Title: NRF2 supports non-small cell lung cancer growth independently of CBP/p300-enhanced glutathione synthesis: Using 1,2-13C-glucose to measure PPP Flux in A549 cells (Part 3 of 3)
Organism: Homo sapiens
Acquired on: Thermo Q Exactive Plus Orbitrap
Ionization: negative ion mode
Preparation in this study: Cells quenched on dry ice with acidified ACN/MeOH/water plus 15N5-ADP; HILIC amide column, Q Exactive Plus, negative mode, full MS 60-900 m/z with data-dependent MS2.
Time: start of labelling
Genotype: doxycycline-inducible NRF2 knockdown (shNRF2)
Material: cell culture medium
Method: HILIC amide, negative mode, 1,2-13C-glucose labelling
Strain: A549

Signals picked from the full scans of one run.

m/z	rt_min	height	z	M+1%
98.948	0.83	1.6e5	-	-
487.289	0.83	1.3e5	-	-
294.183	0.83	1.2e5	-	-
120.056	0.84	1.0e6	-	-
293.179	0.85	7.6e5	-	-
339.200	0.85	6.3e5	1	20
312.172	0.85	5.1e5	-	-
248.846	0.85	2.6e5	-	-
309.174	0.85	1.3e5	-	-
131.035	0.86	1.7e6	1	6
124.050	0.86	1.7e6	-	-
157.051	0.86	1.4e6	-	-
133.051	0.86	1.3e6	-	-
92.024	0.86	1.1e6	-	-
186.078	0.86	1.1e6	1	12
147.067	0.86	9.7e5	-	-
144.056	0.86	7.0e5	-	-
136.051	0.86	6.8e5	-	-
150.066	0.86	6.4e5	1	8
134.071	0.86	5.8e5	-	-
138.066	0.86	5.5e5	-	-
161.082	0.86	5.4e5	-	-
110.035	0.86	5.4e5	-	-
172.062	0.86	5.2e5	-	-
225.089	0.86	4.9e5	-	-
213.089	0.86	4.6e5	1	11
200.094	0.86	4.4e5	-	-
184.062	0.86	4.2e5	-	-
185.082	0.86	4.1e5	-	-
189.077	0.86	3.6e5	-	-
156.056	0.86	3.3e5	-	-
205.072	0.86	3.1e5	-	-
117.019	0.86	2.6e5	-	-
237.089	0.86	2.6e5	-	-
155.035	0.86	2.4e5	-	-
135.066	0.86	2.4e5	-	-
158.071	0.86	2.4e5	-	-
188.093	0.86	2.3e5	-	-
135.055	0.86	2.1e5	-	-
165.077	0.86	2.1e5	-	-
161.046	0.86	2.1e5	-	-
164.082	0.86	2.0e5	-	-
228.089	0.86	1.9e5	-	-
203.093	0.86	1.8e5	-	-
117.045	0.86	1.8e5	-	-
201.078	0.86	1.7e5	-	-
266.116	0.86	1.6e5	-	-
243.100	0.86	1.6e5	-	-
188.057	0.86	1.5e5	-	-
251.105	0.86	1.5e5	-	-
160.070	0.86	1.2e5	-	-
93.045	0.86	1.2e5	-	-
242.104	0.86	1.1e5	-	-
176.082	0.86	1.1e5	-	-
68.013	0.86	5.8e5	-	-
97.039	0.86	5.5e5	-	-
297.153	0.87	1.6e6	1	15
249.100	0.87	4.2e5	-	-
187.006	0.87	3.6e5	-	-
158.975	0.87	2.3e5	-	-
248.990	0.87	1.9e5	-	-
211.081	0.87	1.7e5	-	-
210.931	0.87	1.6e5	-	-
161.913	0.87	1.6e5	-	-
421.074	0.87	1.2e5	-	-
172.991	0.87	1.2e5	-	-
303.013	0.87	1.1e5	-	-
319.231	0.87	1.0e5	-	-
119.016	0.88	7.7e5	-	-
100.932	0.88	3.0e5	-	-
210.088	0.88	2.7e5	-	-
250.145	0.88	2.0e5	-	-
321.174	0.88	1.8e5	-	-
132.867	0.88	1.7e5	-	-
305.216	0.88	1.4e5	-	-
91.021	0.90	3.9e5	-	-
251.096	0.90	1.7e6	1	13
120.056	0.90	1.2e6	-	-
205.072	0.90	2.2e5	-	-
117.020	0.90	2.2e5	-	-
192.883	0.90	1.6e5	-	-
170.046	0.90	1.2e5	-	-
529.463	0.90	4.1e5	1	35
519.406	0.90	1.6e5	1	30
349.252	0.90	1.1e5	-	-
564.344	0.91	3.4e5	1	26
533.421	0.91	1.1e5	-	-
695.313	0.91	1.3e6	1	37
190.883	0.91	2.1e5	-	-
146.907	0.91	1.9e5	-	-
681.297	0.91	1.9e5	1	36
376.286	0.91	1.3e5	-	-
257.939	0.91	1.2e5	-	-
408.250	0.92	4.7e5	-	-
359.296	0.92	2.2e5	1	27
678.297	0.92	1.4e5	-	-
471.943	0.92	1.1e5	-	-
107.043	0.93	1.7e6	-	-
130.040	0.93	1.5e6	-	-
118.040	0.93	1.1e6	-	-
